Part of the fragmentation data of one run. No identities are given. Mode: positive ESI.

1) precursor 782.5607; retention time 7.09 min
MZ <- c(184.0733, 723.4673, 782.5682, 601.5154, 613.1649, 721.4833, 203.1618, 446.3410, 184.0305, 107.0878, 577.5229, 724.4895, 302.1191, 394.8274, 539.8606, 600.5553, 223.2122, 339.3267, 597.4805, 214.0597, 599.4973, 641.8605, 745.0163, 326.0210, 659.3376, 683.6086, 136.9476, 416.9684)
ab <- c(100, 15, 10, 9, 9, 8, 8, 8, 8, 7, 7, 7, 7, 7, 7, 7, 7, 7, 7, 7, 7, 7, 7, 6, 6, 6, 6, 6)

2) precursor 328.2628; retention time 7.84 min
MZ <- c(328.2660, 159.0675, 172.0744, 186.2234, 186.0995, 214.1227, 326.3769, 185.0902, 160.1025, 184.0744, 132.0855, 251.1932, 53.0363, 326.2489, 91.0525, 119.0910, 144.0895, 160.0728, 173.0868, 311.3134, 198.0887, 131.0829, 103.0979, 212.0114, 212.1070, 158.7972, 184.2114, 177.0675)
ab <- c(100, 33, 28, 16, 16, 13, 11, 11, 10, 9, 8, 8, 8, 8, 8, 8, 7, 7, 7, 7, 7, 7, 7, 7, 7, 7, 7, 6)

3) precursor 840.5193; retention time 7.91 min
MZ <- c(184.0766, 204.0864, 782.5663, 723.5031, 579.5308, 781.6292, 146.9821, 780.5474, 577.5171, 144.0682, 126.0562, 784.5545, 180.7824, 725.5325, 366.1550, 677.9979, 145.8609, 313.2846, 776.5320, 579.2559, 602.5800, 621.3694, 125.0005, 328.2616, 341.3481, 465.0376, 603.4000, 656.8658)
ab <- c(100, 71, 43, 38, 37, 35, 31, 23, 23, 20, 19, 19, 19, 18, 17, 17, 16, 16, 16, 15, 15, 15, 15, 15, 15, 15, 15, 15)

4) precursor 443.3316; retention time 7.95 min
MZ <- c(443.3331, 176.0689, 105.0691, 255.9431, 181.1001, 193.1117, 121.1060, 186.0396, 232.1835, 297.2874, 209.1181, 141.0961, 184.9755, 247.9229, 441.3781, 136.0882, 335.1613, 391.3433, 417.3540, 200.1189, 237.1134, 346.1458, 297.1263, 149.0298, 212.9704, 234.0349, 307.2264, 264.2623)
ab <- c(100, 15, 14, 13, 12, 12, 12, 12, 12, 12, 11, 11, 11, 11, 11, 11, 10, 10, 10, 9, 9, 9, 8, 8, 8, 8, 8, 8)

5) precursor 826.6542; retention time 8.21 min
MZ <- c(184.0735, 186.0777, 643.5799, 767.5699, 826.6666, 689.6484, 185.0760, 577.5297, 367.1444, 654.5849, 508.3413, 725.5053, 735.5814, 264.2725, 758.4302, 147.0082, 444.1857, 112.0652, 507.4767, 401.2528, 700.5267, 766.6532, 254.1690, 678.8415, 125.1671, 135.1162, 326.0897, 718.5774)
ab <- c(100, 10, 9, 9, 9, 8, 7, 7, 7, 7, 6, 6, 6, 6, 6, 6, 6, 6, 6, 6, 5, 5, 5, 5, 5, 5, 5, 5)

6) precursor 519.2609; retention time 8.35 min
MZ <- c(519.2575, 407.1627, 204.9904, 133.0947, 366.3251, 363.1716, 233.1993, 202.1005, 269.1023, 517.5559, 254.0067, 244.1623, 139.1218, 275.1458, 251.0910, 282.1338, 457.2161, 184.0735, 335.2158, 169.8496, 364.1653, 441.3361, 308.1084, 208.1417, 504.2430, 373.2324, 515.3243, 516.3265)
ab <- c(100, 7, 7, 7, 7, 7, 6, 6, 6, 6, 6, 6, 6, 6, 6, 6, 6, 5, 5, 5, 5, 5, 5, 5, 5, 4, 4, 4)

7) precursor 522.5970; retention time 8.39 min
MZ <- c(522.5977, 520.2612, 151.0144, 407.1877, 506.3264, 95.0583, 511.2586, 85.1039, 240.2710, 359.7696, 391.3675, 435.3316, 270.3141, 255.2349, 519.3087, 251.0411, 520.5642, 184.0739, 316.2044, 492.0786, 87.0515, 286.8384, 355.2180, 520.4463, 357.9056, 520.3557, 339.2905, 326.3338)
ab <- c(100, 20, 10, 10, 10, 9, 9, 9, 9, 8, 8, 8, 8, 8, 7, 7, 7, 7, 7, 7, 7, 7, 7, 7, 6, 6, 6, 6)

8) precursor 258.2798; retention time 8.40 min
MZ <- c(175.0623, 133.0529, 146.0591, 147.0694, 188.0727, 132.0787, 160.1001, 129.0555, 176.0693, 119.0738, 91.0317, 212.0897, 199.0856, 156.0960, 93.0552, 121.0949, 93.0820, 155.0843, 134.0553, 202.1037, 213.1448, 53.9684, 116.0541, 201.2033, 104.0590, 131.0709, 197.0852, 91.0526)
ab <- c(100, 23, 18, 17, 12, 11, 10, 10, 9, 9, 9, 9, 8, 8, 8, 8, 8, 8, 8, 7, 7, 7, 7, 7, 7, 7, 6, 6)

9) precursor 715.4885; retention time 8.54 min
MZ <- c(577.5150, 184.0741, 578.5216, 578.5891, 308.3006, 121.1061, 392.8627, 575.5022, 397.3712, 133.8366, 86.0970, 339.2856, 208.0989, 337.2098, 382.2383, 309.2857, 360.1449, 137.1128, 572.4999, 577.0225, 265.2489, 204.0837, 95.0833, 354.0533, 264.2850, 307.1534, 139.1079, 183.1471)
ab <- c(100, 60, 24, 16, 14, 12, 12, 11, 10, 10, 10, 10, 9, 9, 9, 9, 9, 9, 9, 9, 8, 8, 8, 8, 8, 8, 7, 7)

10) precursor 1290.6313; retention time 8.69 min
MZ <- c(637.3038, 659.2841, 638.3080, 654.3333, 639.3159, 655.3353, 660.3038, 581.2463)
ab <- c(100, 28, 26, 15, 11, 9, 6, 3)

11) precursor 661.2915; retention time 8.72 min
MZ <- c(659.2865, 661.2903, 537.5723, 486.9807, 581.2373, 659.2053)
ab <- c(100, 11, 3, 3, 3, 3)

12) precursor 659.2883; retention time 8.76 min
MZ <- c(659.2880, 583.2538, 638.3214, 284.2923, 639.3068, 383.1334, 582.2410, 302.2440, 495.2699, 328.3551, 640.0297, 640.3140, 135.1232, 581.2380, 637.2968, 193.0126, 516.3550, 582.0051, 395.0967, 526.1792, 421.1483, 587.0370, 599.7625, 380.7946, 657.3751, 204.0812, 375.2330, 505.3429)
ab <- c(100, 11, 9, 9, 8, 7, 7, 6, 6, 6, 6, 6, 5, 5, 5, 5, 5, 5, 5, 5, 5, 5, 5, 4, 4, 4, 4, 4)

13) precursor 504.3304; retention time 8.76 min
MZ <- c(504.3294, 444.3153, 392.2072, 206.1196, 239.1538, 445.3101, 333.1908, 253.8934, 283.2675, 239.0923, 148.1190, 332.1790, 348.3023, 155.0077, 236.1283, 252.1242, 363.2810, 333.1634, 393.2063, 184.0694, 163.1099, 164.1142, 340.2800, 208.1394, 218.1189, 486.4682, 182.0890, 282.9465)
ab <- c(100, 54, 48, 43, 41, 38, 37, 36, 36, 35, 35, 34, 32, 31, 31, 30, 29, 28, 28, 28, 27, 27, 27, 26, 26, 26, 25, 24)

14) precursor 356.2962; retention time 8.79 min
MZ <- c(356.2977, 172.0768, 159.0670, 228.1097, 256.1120, 132.0650, 101.0434, 354.2781, 97.0513, 187.1014, 318.1514, 354.4051, 220.8842, 213.1331, 291.1333, 173.0828, 150.0997, 296.1543, 218.1452, 113.0753, 340.3531)
ab <- c(100, 44, 30, 20, 20, 19, 18, 18, 16, 16, 16, 15, 14, 14, 14, 13, 13, 12, 10, 10, 9)

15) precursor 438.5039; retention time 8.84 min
MZ <- c(438.5028, 204.0640, 326.3045, 140.0686, 107.0838, 310.3528, 201.1270, 214.2228, 333.8456, 327.3074, 280.2996, 336.9691, 315.1411, 256.1183, 225.0784, 301.1664, 214.2542)
ab <- c(100, 14, 14, 13, 12, 12, 12, 11, 11, 10, 9, 9, 8, 8, 7, 7, 6)

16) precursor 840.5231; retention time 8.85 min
MZ <- c(184.0752, 782.5641, 723.4966, 579.5320, 599.5020, 577.5208, 85.1040, 725.4947, 135.0215, 783.5671, 95.0855, 168.0594, 784.5731, 657.5687, 549.3388, 781.6042, 785.5162, 589.9062, 652.6234, 185.0733, 264.2758, 267.2669, 335.2566, 751.5155, 104.1036, 600.4905, 563.4806, 600.5198)
ab <- c(100, 19, 17, 14, 12, 12, 11, 10, 8, 8, 8, 8, 8, 8, 8, 8, 8, 7, 7, 7, 7, 7, 7, 7, 7, 7, 7, 7)

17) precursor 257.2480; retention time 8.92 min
MZ <- c(175.0632, 147.0683, 188.0707, 146.0628, 133.0629, 159.9945, 100.9955, 163.1453, 133.0216, 146.0826, 174.0859, 142.0661, 217.0983, 61.0255, 78.0442, 176.0612, 139.1080, 175.0945, 214.1327, 221.1768, 145.9087, 170.0676, 213.1071, 238.1311, 149.0834, 162.0579, 130.0669, 147.0298)
ab <- c(100, 61, 53, 44, 29, 28, 27, 26, 24, 24, 24, 24, 24, 23, 23, 21, 19, 19, 19, 19, 18, 18, 18, 17, 17, 17, 16, 16)

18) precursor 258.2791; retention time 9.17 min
MZ <- c(175.0642, 146.0603, 147.0713, 188.0700, 104.0499, 176.0671, 121.0558, 138.0993, 119.0706, 106.0106, 130.0756, 148.0753, 175.1260, 135.0700, 131.0730, 134.0714, 133.0516, 162.0578, 189.0757, 172.0747, 174.0517, 129.0576, 174.0966, 202.0980, 58.9593, 227.0899, 186.0626, 188.1033)
ab <- c(100, 33, 32, 30, 22, 13, 10, 9, 9, 8, 7, 7, 7, 7, 7, 7, 6, 6, 6, 6, 6, 6, 6, 6, 5, 5, 5, 5)

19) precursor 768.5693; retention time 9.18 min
MZ <- c(184.0739, 627.5292, 146.9810, 185.0788, 628.5415, 342.3123, 164.0096, 195.0020, 261.1815, 341.3041, 623.4996, 260.1597, 768.5780, 370.1363, 629.5533, 631.5635, 709.5115, 495.4078, 133.0995, 203.1822, 264.1204, 120.9727, 186.0775, 626.5354, 310.9767, 337.2757, 605.5481, 624.5587)
ab <- c(100, 30, 22, 21, 19, 12, 10, 9, 8, 8, 8, 8, 7, 7, 6, 6, 6, 6, 6, 6, 6, 5, 5, 5, 5, 5, 5, 5)

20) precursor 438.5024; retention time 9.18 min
MZ <- c(438.5048, 363.2313, 214.2489, 98.0959, 419.0292, 200.1162, 127.1071, 89.0604, 387.1902, 158.1566, 121.0996, 381.2869, 181.0468, 184.8892, 191.0181, 267.9983, 270.3105, 338.2255, 242.0922, 259.0822, 185.0865, 390.2864, 202.2082, 249.1421, 287.3030, 384.2270, 190.9192, 436.4933)
ab <- c(100, 15, 13, 13, 12, 12, 12, 12, 11, 11, 11, 10, 9, 9, 9, 9, 9, 9, 8, 8, 8, 8, 8, 8, 7, 7, 7, 6)

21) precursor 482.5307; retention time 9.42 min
MZ <- c(482.5309, 258.2795, 464.5254, 254.2795, 375.3982, 207.0675, 105.0732, 436.4933, 175.0155, 111.0803, 187.1721, 225.0694, 228.2297, 320.0688, 303.1290, 230.2432, 338.1744, 76.9451, 307.9728, 152.1180, 480.5099, 281.0500, 443.2389, 180.0772, 342.2001, 281.1500, 480.5637, 229.9326)
ab <- c(100, 23, 21, 19, 14, 13, 12, 12, 12, 10, 10, 10, 10, 10, 9, 9, 9, 9, 9, 9, 9, 9, 9, 8, 8, 8, 8, 7)

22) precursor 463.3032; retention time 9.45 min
MZ <- c(463.3024, 351.1727, 113.0605, 126.0627, 105.0712, 145.1030, 225.0755, 215.0878, 233.1480, 182.1317, 166.0603, 197.0880, 352.1848, 141.0514, 175.1024, 184.0495, 218.0130, 207.1252, 407.2484, 236.9729, 211.0834, 299.0245, 364.2475, 419.2206, 408.3154, 461.1253, 460.4060, 461.3833)
ab <- c(100, 15, 13, 13, 12, 11, 11, 11, 11, 10, 10, 9, 9, 9, 9, 9, 9, 9, 8, 8, 8, 8, 8, 7, 7, 7, 7, 7)

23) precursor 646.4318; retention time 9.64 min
MZ <- c(646.4334, 223.0959, 644.4080, 280.1596, 584.3755, 278.1398, 343.1356, 586.4056, 474.2887, 283.1158, 320.1463, 589.3693, 472.2606, 568.4216, 476.3240, 587.4116, 532.2913, 281.1626, 458.1236, 284.1468, 205.0863, 216.0952, 643.4742, 234.1615, 277.1105, 128.0572, 193.0764, 411.2255)
ab <- c(100, 52, 40, 29, 19, 19, 17, 16, 15, 14, 13, 13, 12, 12, 11, 11, 11, 11, 11, 11, 10, 10, 10, 10, 10, 10, 10, 10)

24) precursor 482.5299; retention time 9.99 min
MZ <- c(482.5306, 254.2868, 194.1227, 464.5208, 258.2826, 226.2531, 222.1133, 282.3156, 86.1064, 215.1463, 176.1167, 167.1034, 222.1418, 230.2526, 283.3238, 205.1048, 168.1419, 395.4484, 252.8744, 111.0510, 329.2057, 153.0513, 393.4231, 161.1356, 421.3002, 287.3134, 148.1118, 255.2792)
ab <- c(100, 18, 17, 16, 13, 12, 11, 9, 9, 9, 9, 8, 8, 8, 8, 7, 7, 7, 7, 7, 7, 6, 6, 6, 6, 6, 6, 6)

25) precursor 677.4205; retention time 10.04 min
MZ <- c(677.4195, 239.0916, 279.0851, 674.4839, 257.1066, 674.6454, 617.3945, 675.4634, 566.3047, 675.5192, 170.1523, 614.7556, 172.0798, 261.0889, 309.0898, 237.1318, 193.0881, 246.0858, 673.4792, 50.0073, 103.1200, 233.0769, 113.0752, 221.0922, 674.5972, 228.9659, 297.0933, 256.1244)
ab <- c(100, 24, 23, 18, 17, 17, 16, 16, 16, 15, 15, 15, 14, 14, 14, 14, 14, 14, 14, 13, 13, 13, 13, 13, 13, 12, 12, 12)

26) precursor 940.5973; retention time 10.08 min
MZ <- c(940.5986, 528.3066, 695.3654, 619.2881, 640.3090, 563.2239, 639.3112, 694.3685, 696.3716, 751.4412, 472.2463, 789.5025, 937.7618, 117.0929, 504.0339, 267.1334, 697.3663, 936.6473, 287.1245, 528.3666, 529.3000, 637.2908, 243.8460, 936.3295, 214.1558, 415.1715, 416.1877, 473.2554)
ab <- c(100, 15, 11, 10, 9, 9, 9, 8, 7, 7, 7, 6, 6, 6, 5, 5, 5, 5, 5, 5, 5, 5, 5, 5, 5, 5, 5, 5)

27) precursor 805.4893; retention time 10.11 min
MZ <- c(184.0747, 415.1749, 527.2993, 528.3085, 471.2424, 472.2471, 563.2233, 186.0832, 163.1097, 267.1256, 581.2307, 788.4810, 185.0796, 416.1819, 361.2188, 529.4091, 637.2928, 426.8047, 803.6685, 683.5884, 149.0664, 249.1360, 293.0971, 626.5220, 415.2293, 416.2588, 668.6146, 124.9937)
ab <- c(100, 29, 26, 23, 21, 11, 11, 11, 10, 10, 9, 9, 9, 8, 7, 7, 7, 7, 7, 6, 6, 6, 6, 6, 6, 6, 6, 5)

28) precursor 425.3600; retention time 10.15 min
MZ <- c(425.3600, 182.1583, 143.0817, 202.2278, 227.0238, 385.3340, 397.1927, 184.8943, 233.1568, 361.8759, 407.4195, 145.0118, 179.1206, 345.0075, 264.2751, 217.1360, 275.9311, 350.1291, 284.8113, 371.1615, 164.9297, 197.1295, 231.1427, 423.2018, 355.1536, 408.1983, 409.3163, 300.6832)
ab <- c(100, 12, 11, 10, 10, 10, 10, 10, 10, 10, 9, 9, 9, 8, 8, 8, 8, 8, 7, 7, 7, 7, 6, 6, 6, 6, 5, 5)

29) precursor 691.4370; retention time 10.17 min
MZ <- c(691.4391, 251.0911, 519.2964, 688.4725, 631.4158, 184.0741, 206.0885, 689.4850, 325.1655, 269.1000, 233.0749, 633.4445, 252.0952, 632.4167, 270.1027, 575.3492, 579.3127, 550.4937, 105.0711, 520.3063, 97.0648, 309.1487, 349.1962, 261.1274, 461.2674, 509.3492, 227.2125, 223.0982)
ab <- c(100, 26, 25, 24, 21, 14, 12, 12, 12, 11, 11, 11, 11, 10, 9, 8, 7, 6, 6, 6, 6, 6, 6, 5, 5, 5, 5, 5)

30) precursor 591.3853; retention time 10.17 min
MZ <- c(591.3869, 481.2809, 213.0761, 479.2642, 193.0505, 211.0659, 214.0803, 531.3691, 91.0543, 327.3347, 181.1991, 589.4099, 270.2678, 367.1817, 474.2899, 313.1958, 198.0880, 588.5416, 433.3422, 181.0825, 167.0915, 195.0603, 249.1042, 534.3366, 309.3170, 589.5476, 95.0871, 348.1902)
ab <- c(100, 58, 54, 48, 42, 42, 38, 33, 32, 32, 31, 30, 29, 29, 28, 27, 26, 26, 26, 25, 25, 25, 25, 24, 24, 24, 23, 23)

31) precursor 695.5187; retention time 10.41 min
MZ <- c(320.1477, 302.1362, 321.1524, 394.2187, 274.1490, 292.1586, 293.1544, 551.4962, 206.1161, 246.1520, 376.2155, 181.9544, 528.3185, 252.0904, 259.9753, 219.1382, 251.2295, 137.1360, 278.2805, 442.2678, 165.0752, 184.0690, 247.0596, 320.0078, 348.1455, 390.2544, 692.4766, 450.2042)
ab <- c(100, 21, 19, 14, 13, 13, 13, 11, 10, 9, 9, 8, 8, 8, 7, 7, 7, 7, 7, 7, 6, 6, 6, 6, 6, 6, 6, 6)

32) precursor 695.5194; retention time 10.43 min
MZ <- c(320.1502, 321.1546, 302.1406, 256.1331, 394.2176, 274.1428, 292.1570, 246.1508, 303.1421, 284.1310, 322.1517, 445.2541, 506.3437, 302.2124, 376.2192, 395.2265, 254.9266, 276.1559, 317.1768, 110.8834, 155.0693, 179.1899, 184.0753, 528.3271, 155.1783, 123.0477, 187.0699, 275.1455)
ab <- c(100, 26, 25, 23, 14, 14, 12, 8, 8, 8, 7, 6, 6, 6, 6, 6, 6, 6, 5, 5, 5, 5, 5, 5, 5, 5, 5, 5)

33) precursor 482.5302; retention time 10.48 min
MZ <- c(482.5313, 464.5202, 254.2854, 226.2549, 286.3131, 230.2471, 258.2770, 256.2645, 111.1179, 268.3036, 442.2892, 288.3112, 283.3153, 254.0482, 436.4806, 226.0187, 441.2864, 338.3826, 468.2443, 182.1879, 389.7681, 282.3142, 465.5199, 480.5415, 203.1817, 336.3598, 255.2933, 427.4205)
ab <- c(100, 25, 24, 23, 23, 21, 19, 13, 11, 10, 10, 10, 9, 9, 9, 9, 9, 9, 9, 8, 8, 8, 8, 8, 8, 8, 8, 8)

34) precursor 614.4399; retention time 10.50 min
MZ <- c(614.4395, 502.3151, 390.1830, 109.1029, 154.1177, 330.2520, 294.1425, 612.4169, 504.3253, 177.1129, 558.3524, 118.0899, 500.1095, 554.1239, 308.0738, 317.1308, 282.2917, 204.1348, 246.0763, 215.1488, 477.3080, 204.0979, 291.2246, 471.3336, 127.1138, 278.1282, 301.0627, 190.0165)
ab <- c(100, 26, 5, 4, 4, 4, 4, 4, 3, 3, 3, 3, 3, 3, 3, 3, 3, 3, 3, 3, 3, 3, 3, 3, 3, 3, 3, 3)

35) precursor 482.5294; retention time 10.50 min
MZ <- c(482.5300, 226.2535, 464.5110, 282.3141, 255.2885, 254.2869, 156.1778, 436.0571, 267.1073, 173.1349, 231.2476, 231.0914, 85.1002, 292.2207, 336.3635, 396.3575, 162.0526, 227.2037, 480.4488, 199.2200, 258.2814, 268.3139, 437.3678, 257.0448, 284.3018, 286.3168, 161.0168, 182.9830)
ab <- c(100, 18, 17, 14, 13, 11, 10, 9, 8, 8, 7, 7, 7, 7, 7, 7, 7, 7, 7, 7, 7, 7, 7, 6, 6, 6, 6, 6)

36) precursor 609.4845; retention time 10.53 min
MZ <- c(276.1238, 204.1398, 277.1282, 294.1371, 248.1261, 202.1231, 295.1294, 174.1257, 205.1428, 283.2812, 266.1391, 232.1356, 134.1246, 250.1466, 549.3245, 405.2050, 157.0987, 205.1734, 101.0736, 151.0390, 219.1714, 421.2303, 121.0621, 89.0560, 175.1290, 119.0869, 327.3224, 205.1192)
ab <- c(100, 66, 23, 23, 21, 20, 18, 16, 15, 15, 14, 13, 12, 12, 12, 12, 11, 10, 10, 10, 10, 10, 10, 9, 9, 9, 9, 9)

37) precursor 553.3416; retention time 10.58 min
MZ <- c(497.2809, 550.6284, 498.2801, 551.6236, 284.2918, 508.5373, 441.2156, 550.7033, 163.0006, 298.2894, 466.5559, 302.0572, 351.3620, 497.5084, 344.1151, 442.2157, 310.1151, 270.2846, 482.5256, 251.0789, 297.2844, 484.1601, 352.1263, 226.9553, 101.0934, 184.8893, 235.0484, 283.1035)
ab <- c(100, 65, 51, 27, 26, 18, 17, 16, 15, 11, 10, 10, 10, 10, 10, 10, 9, 9, 9, 9, 9, 9, 8, 8, 8, 8, 8, 8)

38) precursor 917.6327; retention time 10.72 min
MZ <- c(917.6307, 913.7380, 914.6580, 351.1137, 326.1429, 215.1137, 393.0044, 351.1640, 334.1031, 353.1187, 352.0996, 464.2076, 305.0977, 464.2651, 504.2074, 793.4778, 146.1055, 772.6019, 295.0841, 915.6876, 306.1023, 313.1254, 178.9025, 326.8839, 497.9510, 781.5577, 506.2806, 913.6735)
ab <- c(100, 19, 19, 17, 17, 16, 16, 15, 15, 15, 14, 14, 13, 13, 13, 13, 13, 13, 13, 13, 12, 12, 11, 11, 11, 11, 11, 11)

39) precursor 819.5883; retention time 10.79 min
MZ <- c(819.5917, 817.5729, 184.0728, 323.1174, 756.5609, 816.5697, 277.1008, 234.1990, 760.4890, 226.9488, 155.1112, 125.0534, 167.1017, 811.6104, 184.1086, 215.1078, 281.0996, 185.0754, 374.1584, 562.5735, 815.5644, 817.6473, 283.1150, 351.9465, 296.0853, 386.9589, 815.8860, 525.3589)
ab <- c(100, 57, 56, 50, 41, 40, 28, 27, 24, 24, 24, 23, 23, 23, 23, 23, 23, 23, 22, 22, 22, 22, 22, 22, 21, 21, 21, 21)

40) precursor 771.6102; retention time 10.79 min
MZ <- c(184.0743, 771.6068, 260.1676, 605.5436, 261.1640, 577.5214, 119.1104, 463.3230, 375.2705, 628.5369, 247.1502, 559.5223, 731.4976, 519.4252, 469.2682, 515.3693, 724.4982, 422.1718, 714.4890, 434.9200, 118.0842, 260.1991, 627.5259, 706.5198, 726.5158, 531.2392, 152.0761, 298.2751)
ab <- c(100, 54, 19, 17, 15, 15, 14, 13, 13, 13, 13, 13, 13, 12, 12, 12, 12, 12, 12, 12, 12, 12, 11, 11, 11, 11, 11, 11)

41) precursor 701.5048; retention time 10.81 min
MZ <- c(184.0732, 701.5040, 81.0704, 225.2209, 133.0831, 699.5813, 162.1129, 241.0811, 515.3144, 579.5834, 252.1879, 170.0670, 297.1839, 489.2938, 574.3930, 589.3842, 629.4248, 159.0874, 184.0408, 124.9999, 293.1573, 459.3214, 643.4966, 247.2373, 130.9703, 166.0956, 177.1648, 185.0833)
ab <- c(100, 77, 17, 16, 15, 15, 15, 13, 13, 13, 13, 12, 12, 12, 12, 12, 12, 12, 11, 11, 11, 11, 11, 11, 11, 10, 10, 10)

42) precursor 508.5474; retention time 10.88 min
MZ <- c(508.5518, 256.2654, 254.2896, 282.3157, 398.2362, 284.2958, 66.9717, 397.2363, 492.5443, 298.3342, 421.3278, 136.0421, 285.2969, 194.1854, 200.2008, 156.0414, 270.3159, 506.3935, 240.2648, 250.1349, 268.3046, 170.0340, 383.3279, 282.2714, 369.3875, 130.9571, 255.1206, 257.2715)
ab <- c(100, 18, 11, 7, 6, 5, 5, 5, 5, 4, 4, 4, 4, 4, 4, 4, 4, 4, 4, 4, 4, 4, 4, 4, 4, 4, 4, 4)

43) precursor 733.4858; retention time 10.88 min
MZ <- c(733.4837, 184.0731, 673.4573, 730.5160, 279.0888, 561.3484, 235.0994, 674.4716, 280.0929, 490.5157, 675.5101, 615.4999, 298.0905, 53.9465, 207.1006, 619.4430, 177.1100, 622.3480, 185.0786, 239.0878, 470.3379, 619.5222, 592.5452, 106.9338, 251.0909, 165.1625, 659.2468, 297.1440)
ab <- c(100, 49, 18, 18, 15, 13, 12, 10, 10, 10, 10, 9, 8, 8, 7, 7, 7, 7, 7, 7, 7, 7, 7, 6, 6, 6, 6, 6)

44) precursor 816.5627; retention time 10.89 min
MZ <- c(184.0746, 816.5537, 435.2307, 323.1154, 674.4669, 323.1485, 355.1507, 369.1534, 279.1573, 185.0775, 759.5005, 749.5005, 149.0204, 283.1247, 343.1302, 124.0908, 263.0992, 289.1628, 379.1597, 499.2926, 313.0919, 324.3868, 280.0881, 295.0890, 344.1780, 207.9928, 510.7644, 606.9108)
ab <- c(100, 73, 36, 30, 27, 23, 23, 22, 22, 21, 21, 20, 19, 19, 19, 19, 19, 19, 19, 19, 19, 19, 18, 18, 18, 18, 17, 17)

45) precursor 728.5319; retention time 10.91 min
MZ <- c(279.0871, 297.0964, 353.1618, 409.2124, 235.0962, 354.1620, 90.9786, 298.1057, 605.5420, 255.0843, 339.2906, 120.9641, 673.4693, 628.5378, 621.3577, 198.9819, 246.1456, 156.9018, 239.0954, 134.1014, 542.5344, 128.1583, 261.0768, 249.0859, 146.1082, 189.0941, 281.0982, 318.1352)
ab <- c(100, 45, 40, 35, 29, 27, 19, 19, 19, 19, 18, 17, 17, 16, 14, 14, 14, 13, 12, 12, 12, 12, 12, 12, 11, 11, 11, 11)

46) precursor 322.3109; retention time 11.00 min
MZ <- c(322.3088, 110.0615, 97.0539, 253.1336, 235.8574, 255.7591, 96.9221, 167.8223, 183.0762, 222.0676, 194.1548, 185.8935, 239.1138, 166.1321, 216.0949, 295.1666, 213.1419, 248.2050, 111.0615, 238.1004, 184.1899, 320.1680, 180.1493, 213.1158, 177.9787, 282.1511, 189.2393, 159.0830)
ab <- c(100, 21, 20, 10, 10, 9, 9, 9, 9, 9, 8, 7, 7, 7, 7, 7, 7, 7, 7, 6, 6, 6, 5, 5, 5, 5, 4, 4)

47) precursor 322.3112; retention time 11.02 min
MZ <- c(322.3109, 97.0518, 110.0617, 124.0794, 96.8988, 98.0587, 236.2060, 214.1177, 184.9735, 84.0766, 131.0780, 177.9632, 263.2334, 131.1690, 208.8113, 77.0359, 96.0514, 211.1503, 155.0847, 190.8730, 192.0475, 318.7303, 320.1716, 91.1230, 170.0369, 222.1836, 152.1111, 239.1173)
ab <- c(100, 17, 16, 10, 10, 10, 9, 9, 8, 8, 8, 8, 7, 7, 7, 7, 7, 7, 7, 7, 7, 6, 6, 6, 6, 6, 6, 6)

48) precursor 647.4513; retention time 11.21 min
MZ <- c(647.4519, 213.0771, 535.3207, 195.0634, 264.2711, 214.0838, 589.4464, 537.3369, 149.0609, 423.1987, 167.0696, 536.3304, 477.3182, 177.0558, 392.2797, 163.9895, 203.1878, 282.2783, 391.2795, 538.3463, 305.1704, 211.0599, 476.3055, 363.0918, 252.2660, 221.0943, 286.0884, 405.1954)
ab <- c(100, 46, 28, 15, 13, 13, 13, 12, 12, 11, 11, 10, 10, 9, 9, 8, 8, 8, 8, 8, 8, 7, 7, 7, 7, 7, 7, 7)

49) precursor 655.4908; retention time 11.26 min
MZ <- c(655.4974, 652.5529, 621.3103, 292.1964, 243.2229, 623.4428, 176.0641, 284.2846, 338.9103, 245.1924, 260.1654, 283.2578, 291.9892, 544.3823, 354.9750, 150.9267, 225.0860, 485.3994, 554.3641, 339.2881, 177.0705, 269.2402, 447.2918, 138.0926, 293.0874, 337.2728, 233.0332, 345.6662)
ab <- c(100, 15, 12, 11, 11, 11, 11, 10, 10, 10, 10, 10, 10, 10, 9, 9, 9, 9, 9, 9, 9, 9, 9, 9, 9, 8, 8, 8)

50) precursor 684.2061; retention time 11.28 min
MZ <- c(359.0312, 355.0717, 429.0923, 341.0194, 360.0316, 239.0962, 299.0617, 225.0447, 430.0905, 221.0847, 285.0127, 431.0908, 356.0739, 149.0453, 357.0742, 361.0280, 281.0550, 240.0960, 223.0637, 489.0613, 207.0350, 266.9980, 343.0230, 402.9885, 342.0227, 286.0073, 224.0688, 167.0566)
ab <- c(100, 70, 61, 46, 41, 36, 29, 26, 26, 26, 22, 20, 19, 17, 17, 15, 15, 14, 14, 14, 13, 12, 12, 11, 11, 10, 9, 8)

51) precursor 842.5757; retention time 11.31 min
MZ <- c(842.5804, 782.5648, 364.1765, 346.1634, 840.6038, 476.2850, 90.9807, 158.9668, 453.8448, 190.0198, 407.2144, 672.6260, 146.9819, 184.0704, 615.4892, 840.7641, 348.1772, 461.3970, 124.0854, 140.0736, 309.1205, 308.1584, 467.4287, 407.1642, 300.1640, 772.5935, 840.4981, 675.4915)
ab <- c(100, 23, 21, 19, 18, 17, 16, 16, 14, 14, 14, 13, 13, 13, 12, 12, 12, 12, 12, 12, 12, 12, 12, 11, 11, 11, 11, 11)

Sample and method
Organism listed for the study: Homo sapiens
MS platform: maXis
Preparation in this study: Sputum-derived communities cultured in tubes, sectioned by depth, extracted with solvent; LC-MS/MS on a Bruker maXis.
Study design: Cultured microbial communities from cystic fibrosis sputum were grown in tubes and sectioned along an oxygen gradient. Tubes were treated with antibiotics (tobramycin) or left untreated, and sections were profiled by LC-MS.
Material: sputum culture section
Data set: 3D WinCF Tubes
